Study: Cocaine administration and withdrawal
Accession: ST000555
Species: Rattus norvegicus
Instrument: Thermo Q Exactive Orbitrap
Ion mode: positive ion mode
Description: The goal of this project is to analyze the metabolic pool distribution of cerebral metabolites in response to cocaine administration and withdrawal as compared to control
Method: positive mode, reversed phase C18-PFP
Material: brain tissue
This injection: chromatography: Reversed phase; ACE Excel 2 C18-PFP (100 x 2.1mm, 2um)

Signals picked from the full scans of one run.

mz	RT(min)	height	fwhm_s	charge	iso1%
342.2	5.64	7.3e4	3	-	-
687.2	5.64	7.2e4	2	-	-
344.3	5.64	5.7e4	1	-	-
863.5	5.64	4.7e4	2	1	66
685.3	5.64	4.5e4	1	1	45
709.6	5.64	4.4e4	4	-	-
352.3	5.64	4.3e4	4	-	-
562.5	5.64	4.1e4	3	-	-
345.0	5.64	3.9e4	3	-	-
602.4	5.64	3.8e4	11	-	-
911.6	5.64	3.4e4	5	1	59
543.3	5.64	3.3e4	6	-	-
805.4	5.64	3.1e4	2	-	-
849.6	5.64	3.1e4	4	-	-
751.8	5.64	3.1e4	3	-	-
903.6	5.64	3.0e4	5	-	-
905.4	5.64	2.9e4	9	-	-
758.9	5.65	8.4e4	3	-	-
648.6	5.65	8.3e4	2	-	-
336.4	5.65	5.1e4	2	-	-
708.5	5.65	5.0e4	3	-	-
710.3	5.65	4.1e4	2	1	54
327.3	5.66	1.1e5	2	1	28
353.4	5.66	6.6e4	3	-	-
305.3	5.66	7.0e4	2	-	-
369.3	5.66	2.9e4	9	-	-
761.6	5.67	8.5e4	6	-	-
890.6	5.67	3.7e4	3	-	-
551.3	5.67	2.9e4	5	-	-
902.4	5.69	3.8e4	3	-	-
878.7	5.69	3.7e4	2	1	68
734.8	5.69	1.2e5	2	-	-
357.2	5.69	9.7e4	2	1	34
613.8	5.69	6.2e4	2	-	-
281.2	5.69	6.1e4	3	-	-
298.2	5.69	6.1e4	3	-	-
160.3	5.69	4.4e4	8	-	-
907.9	5.69	4.2e4	3	-	-
339.4	5.69	3.8e4	2	-	-
366.4	5.69	3.8e4	4	-	-
627.2	5.69	3.7e4	2	-	-
592.3	5.69	3.0e4	3	-	-
783.7	5.70	1.1e5	3	-	-
337.3	5.70	5.4e4	3	-	-
303.3	5.70	4.1e4	3	-	-
624.1	5.70	3.5e4	2	-	-
548.0	5.71	9.5e4	2	1	35
353.3	5.71	8.7e4	2	1	37
331.2	5.71	5.3e4	3	-	-
389.1	5.71	4.4e4	3	-	-
615.3	5.71	3.4e4	6	-	-
841.6	5.71	2.9e4	5	-	-
614.3	5.71	3.9e4	6	-	-
905.8	5.71	3.0e4	4	-	-
464.5	5.72	3.0e4	2	-	-
274.6	5.73	3.3e4	6	-	-
380.6	5.73	1.4e5	3	1	40
508.2	5.73	3.0e4	3	-	-
370.0	5.74	1.2e5	3	-	-
721.3	5.74	1.1e5	2	1	55
361.3	5.74	6.0e4	3	-	-
780.3	5.74	3.8e4	3	-	-
440.2	5.74	3.4e4	3	-	-
521.5	5.74	3.0e4	4	-	-
797.7	5.75	6.1e4	3	-	-
308.3	5.75	4.9e4	3	-	-
720.7	5.75	4.1e4	4	-	-
372.2	5.75	3.7e4	4	-	-
165.0	5.75	5.3e4	8	-	-
798.6	5.76	7.0e4	3	-	-
787.6	5.76	4.9e4	6	-	-
324.2	5.76	4.9e4	3	-	-
203.2	5.76	3.9e4	12	-	-
307.4	5.76	3.2e4	3	-	-
206.3	5.76	3.0e4	7	-	-
300.2	5.77	1.3e5	2	1	24
315.2	5.77	6.9e4	3	-	-
256.8	5.77	6.8e4	13	-	-
282.8	5.77	5.2e4	3	-	-
329.4	5.77	3.6e4	6	-	-
362.1	5.77	3.5e4	5	-	-
332.1	5.78	5.4e4	3	-	-
268.6	5.78	3.7e4	9	-	-
288.8	5.79	4.0e4	5	-	-
96.9	5.80	8.1e4	6	-	-
586.1	5.81	1.5e5	3	1	38
608.4	5.81	1.1e5	25	-	-
466.4	5.81	4.9e4	3	-	-
374.5	5.81	3.6e4	4	-	-
905.7	5.81	3.4e4	6	1	54
386.1	5.81	3.3e4	3	-	-
385.1	5.81	3.2e4	4	-	-
365.2	5.81	3.1e4	3	-	-
633.2	5.81	2.9e4	5	-	-
639.1	5.81	2.9e4	3	-	-
820.6	5.82	5.8e4	7	1	65
598.4	5.82	5.0e4	4	-	-
382.8	5.82	4.8e4	2	-	-
599.2	5.82	3.7e4	3	-	-
387.1	5.82	3.4e4	2	-	-
